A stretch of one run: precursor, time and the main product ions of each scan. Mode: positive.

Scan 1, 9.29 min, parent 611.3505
261.111 60 / 299.161 1000 / 300.165 185 / 301.167 37 / 317.171 615
318.174 137 / 339.152 32

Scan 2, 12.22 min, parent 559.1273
193.000 8 / 207.034 57 / 208.035 36 / 209.032 21 / 223.065 85
224.066 22 / 225.043 23 / 225.062 24 / 226.042 10 / 266.999 91
267.999 48 / 268.996 54 / 269.996 19 / 281.052 71 / 282.053 31
283.051 33 / 284.050 15 / 285.008 18 / 286.009 8 / 287.008 13
299.063 18 / 300.061 10 / 342.017 9 / 355.070 71 / 356.069 64
357.067 73 / 358.069 26 / 559.130 1000

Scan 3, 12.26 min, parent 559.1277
207.033 65 / 208.032 38 / 209.032 27 / 223.064 69 / 224.065 46
225.062 50 / 266.998 129 / 268.000 77 / 268.997 49 / 281.050 58
282.051 53 / 283.049 55 / 284.049 14 / 287.007 16 / 355.069 85
356.070 101 / 357.068 68 / 358.064 37 / 359.069 15 / 557.313 16
559.130 1000

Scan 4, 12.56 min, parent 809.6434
200.953 1000 / 445.333 612

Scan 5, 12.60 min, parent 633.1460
147.069 7 / 207.033 40 / 208.033 16 / 209.031 10 / 223.064 63
224.066 18 / 225.062 13 / 266.999 80 / 267.999 33 / 268.997 33
281.051 54 / 282.051 33 / 283.048 21 / 284.050 8 / 285.010 10
299.060 8 / 341.018 34 / 342.019 22 / 343.015 18 / 344.013 7
355.069 109 / 356.070 69 / 357.068 73 / 358.068 19 / 359.029 8
359.066 9 / 371.100 10 / 633.149 1000

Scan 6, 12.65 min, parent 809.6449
193.053 157 / 393.297 180 / 407.180 217 / 422.204 253 / 437.228 1000
438.228 357 / 445.332 170 / 446.341 213 / 447.331 183

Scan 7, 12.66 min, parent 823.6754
200.952 31 / 407.184 45 / 408.184 39 / 411.176 86 / 413.265 151
414.269 30 / 437.228 352 / 438.231 91 / 439.235 34 / 770.683 37
823.680 1000

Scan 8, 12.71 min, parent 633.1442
158.965 40 / 207.032 82 / 216.943 36 / 223.063 87 / 225.046 40
226.950 44 / 267.001 94 / 267.999 65 / 268.997 80 / 281.049 87
282.048 65 / 283.048 104 / 341.020 43 / 342.015 58 / 343.013 53
355.071 138 / 356.068 85 / 357.068 35 / 359.071 43 / 633.147 1000

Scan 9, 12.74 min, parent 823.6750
200.951 22 / 226.950 24 / 413.262 20 / 437.229 73 / 770.674 25
823.680 1000

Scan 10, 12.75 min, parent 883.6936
200.954 77 / 881.703 438 / 883.700 1000

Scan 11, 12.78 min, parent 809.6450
193.054 916 / 200.952 846 / 310.931 704 / 336.928 859 / 445.335 1000
769.669 817 / 771.667 690

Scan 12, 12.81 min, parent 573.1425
147.068 25 / 207.032 43 / 216.941 19 / 223.065 36 / 224.064 25
225.060 33 / 237.080 175 / 238.080 69 / 239.078 54 / 266.998 80
267.999 33 / 268.997 65 / 281.051 182 / 282.053 108 / 283.049 72
284.051 21 / 299.059 39 / 311.099 21 / 326.964 35 / 327.964 24
341.015 33 / 342.017 25 / 343.013 34 / 355.069 49 / 356.069 68
357.067 82 / 417.032 17 / 573.145 1000

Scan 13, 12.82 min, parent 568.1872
147.069 91 / 158.969 77 / 207.033 261 / 207.068 67 / 221.086 65
223.064 337 / 224.064 72 / 225.044 76 / 226.953 66 / 237.079 875
238.080 255 / 239.078 71 / 266.999 520 / 267.999 119 / 268.996 79
281.051 1000 / 282.051 299 / 283.048 102 / 285.009 122 / 299.061 178
326.964 104 / 341.017 157 / 342.016 63 / 343.014 87 / 355.068 608
356.069 207 / 357.069 97 / 415.034 82

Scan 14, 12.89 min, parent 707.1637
147.067 13 / 207.033 29 / 208.033 9 / 223.064 46 / 224.065 16
225.061 10 / 266.999 56 / 267.999 21 / 268.996 22 / 281.051 62
282.051 28 / 283.049 17 / 285.009 9 / 299.062 9 / 341.017 67
342.017 42 / 343.015 32 / 344.015 8 / 355.068 113 / 356.069 65
357.067 49 / 358.067 15 / 359.029 7 / 371.100 8 / 429.088 9
430.088 10 / 431.086 10 / 707.167 1000

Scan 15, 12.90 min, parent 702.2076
147.068 58 / 149.047 38 / 207.033 137 / 223.064 270 / 224.064 50
225.044 31 / 266.999 334 / 267.999 56 / 268.996 38 / 281.051 404
282.051 84 / 283.049 48 / 285.010 56 / 297.082 45 / 299.061 58
341.017 583 / 342.018 136 / 343.015 77 / 355.069 1000 / 356.070 256
357.067 131 / 359.028 65 / 371.099 72 / 429.087 129 / 430.088 42
431.084 37

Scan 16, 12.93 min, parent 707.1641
147.068 8 / 149.046 9 / 207.033 27 / 208.034 11 / 223.064 40
224.065 15 / 225.044 9 / 225.062 10 / 266.999 55 / 267.999 23
268.996 23 / 281.051 60 / 282.052 34 / 283.049 19 / 285.009 8
299.061 11 / 341.017 76 / 342.018 54 / 343.015 37 / 355.069 115
356.069 82 / 357.068 54 / 358.067 12 / 359.028 12 / 429.086 13
430.088 10 / 431.085 9 / 707.168 1000

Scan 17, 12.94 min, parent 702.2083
147.068 67 / 149.047 54 / 207.033 177 / 221.085 40 / 223.064 323
224.066 53 / 225.043 41 / 225.062 34 / 266.999 376 / 267.999 78
281.051 445 / 282.050 91 / 283.049 54 / 285.009 54 / 297.082 47
299.061 61 / 341.017 541 / 342.017 160 / 343.015 100 / 355.069 1000
356.069 301 / 357.067 179 / 359.028 75 / 371.101 78 / 372.103 35
429.086 192 / 430.088 61 / 431.087 36

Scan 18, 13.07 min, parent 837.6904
158.964 11 / 200.952 12 / 226.951 34 / 413.266 26 / 414.268 22
783.687 148 / 784.691 160 / 785.694 122 / 786.692 37 / 787.689 12
837.696 1000

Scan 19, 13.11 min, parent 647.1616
207.033 23 / 208.034 11 / 221.085 12 / 223.065 26 / 224.066 6
225.061 7 / 237.080 94 / 238.081 32 / 239.077 27 / 266.999 65
267.999 32 / 268.997 28 / 281.051 53 / 282.051 39 / 283.048 25
285.010 13 / 286.009 7 / 299.063 9 / 341.017 38 / 342.018 23
343.015 24 / 355.069 107 / 356.069 73 / 357.067 70 / 358.068 18
359.067 9 / 371.099 6 / 647.165 1000

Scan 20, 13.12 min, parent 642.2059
147.068 57 / 163.062 33 / 207.033 136 / 207.070 33 / 221.085 86
223.064 144 / 224.064 31 / 237.080 596 / 238.081 101 / 239.077 61
266.999 500 / 267.999 108 / 268.997 57 / 281.051 428 / 282.052 90
283.049 62 / 285.009 70 / 299.061 57 / 341.017 307 / 342.018 82
343.015 57 / 355.069 1000 / 356.070 271 / 357.067 165 / 358.067 33
359.028 42 / 371.100 49 / 429.088 48

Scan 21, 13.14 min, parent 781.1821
147.068 14 / 207.034 24 / 221.085 9 / 223.065 36 / 224.065 10
225.062 9 / 267.000 46 / 268.000 14 / 268.997 14 / 281.051 97
282.052 28 / 283.049 19 / 285.009 11 / 297.082 10 / 299.062 11
341.018 81 / 342.018 40 / 343.015 31 / 355.070 161 / 356.071 80
357.068 63 / 358.068 13 / 359.028 12 / 371.101 16 / 429.087 21
430.088 15 / 431.087 11 / 781.188 1000

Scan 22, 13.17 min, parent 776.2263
147.068 68 / 207.033 117 / 221.085 38 / 223.064 212 / 224.066 35
266.999 309 / 267.999 61 / 268.997 33 / 281.051 466 / 282.052 106
283.049 72 / 285.010 40 / 297.082 36 / 299.062 60 / 341.018 486
342.018 139 / 343.016 63 / 355.070 1000 / 356.070 285 / 357.067 155
359.029 73 / 371.101 113 / 372.102 35 / 415.037 55 / 429.088 141
430.089 54

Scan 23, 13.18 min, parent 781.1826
147.068 24 / 149.047 10 / 207.033 30 / 223.065 45 / 224.064 14
266.999 66 / 267.999 18 / 268.997 20 / 281.051 114 / 282.052 43
283.049 27 / 285.010 12 / 297.083 10 / 299.061 16 / 341.018 98
342.017 51 / 343.015 37 / 344.014 13 / 355.069 203 / 356.070 105
357.067 69 / 358.067 19 / 371.100 21 / 415.038 13 / 429.087 26
430.088 19 / 431.085 16 / 781.186 1000

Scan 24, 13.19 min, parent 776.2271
147.068 82 / 207.033 131 / 221.086 43 / 223.064 216 / 225.044 35
266.999 281 / 267.999 76 / 268.995 42 / 281.051 537 / 282.052 117
283.048 58 / 285.009 62 / 297.082 36 / 299.061 63 / 341.017 550
342.018 130 / 343.015 85 / 355.069 1000 / 356.070 291 / 357.067 171
358.067 34 / 359.028 72 / 371.100 99 / 372.100 35 / 415.035 67
429.087 203 / 430.087 69

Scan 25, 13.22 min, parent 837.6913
179.004 15 / 226.954 15 / 263.094 8 / 281.049 7 / 355.066 9
400.983 10 / 532.411 8 / 783.688 135 / 784.691 151 / 785.689 107
786.693 47 / 787.694 15 / 837.695 1000

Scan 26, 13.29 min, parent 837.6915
158.966 8 / 179.003 13 / 190.942 8 / 200.955 8 / 226.952 12
281.051 8 / 329.242 21 / 330.245 10 / 394.902 7 / 531.408 10
532.408 7 / 783.689 110 / 784.691 144 / 785.691 90 / 786.692 37
787.694 17 / 837.697 1000

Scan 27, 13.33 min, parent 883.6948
158.966 42 / 200.951 94 / 226.953 62 / 310.929 32 / 439.220 42
440.218 37 / 549.199 33 / 771.669 44 / 783.688 37 / 810.660 46
881.704 693 / 883.699 1000

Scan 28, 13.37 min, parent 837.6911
179.003 10 / 226.953 15 / 329.244 10 / 783.686 131 / 784.689 170
785.689 61 / 786.690 36 / 787.697 16 / 837.696 1000

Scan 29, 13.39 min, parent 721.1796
147.068 18 / 207.033 31 / 223.064 19 / 237.080 118 / 238.080 42
239.078 32 / 267.000 72 / 268.000 28 / 268.997 20 / 281.051 71
282.052 28 / 283.049 17 / 285.009 12 / 299.061 11 / 341.018 100
342.018 67 / 343.015 50 / 344.015 14 / 355.069 126 / 356.070 81
357.067 78 / 358.068 17 / 359.029 13 / 371.100 13 / 429.088 19
430.088 16 / 431.086 19 / 721.184 1000

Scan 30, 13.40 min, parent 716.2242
147.068 86 / 207.033 113 / 207.069 35 / 221.085 69 / 223.064 130
237.080 740 / 238.081 110 / 239.077 53 / 266.999 368 / 268.000 64
268.996 50 / 281.051 418 / 282.052 84 / 283.050 33 / 285.009 51
299.061 46 / 311.097 40 / 341.017 764 / 342.018 197 / 343.016 120
355.070 1000 / 356.070 295 / 357.068 134 / 359.028 89 / 371.101 78
429.087 187 / 430.088 55 / 431.086 34

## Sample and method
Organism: Streptomyces
Mass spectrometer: Bruker maXis ESI Quadrupole TOF
Study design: Extracts of many Streptomyces strains, mostly insect-associated, were profiled by untargeted LC-MS metabolomics to compare chemical diversity. Each run is a different strain grown on agar, so the design is a strain survey without defined replicate groups.
Material: agar culture extract
Medium: YPM agar
Extract: methanol, solid phase extraction
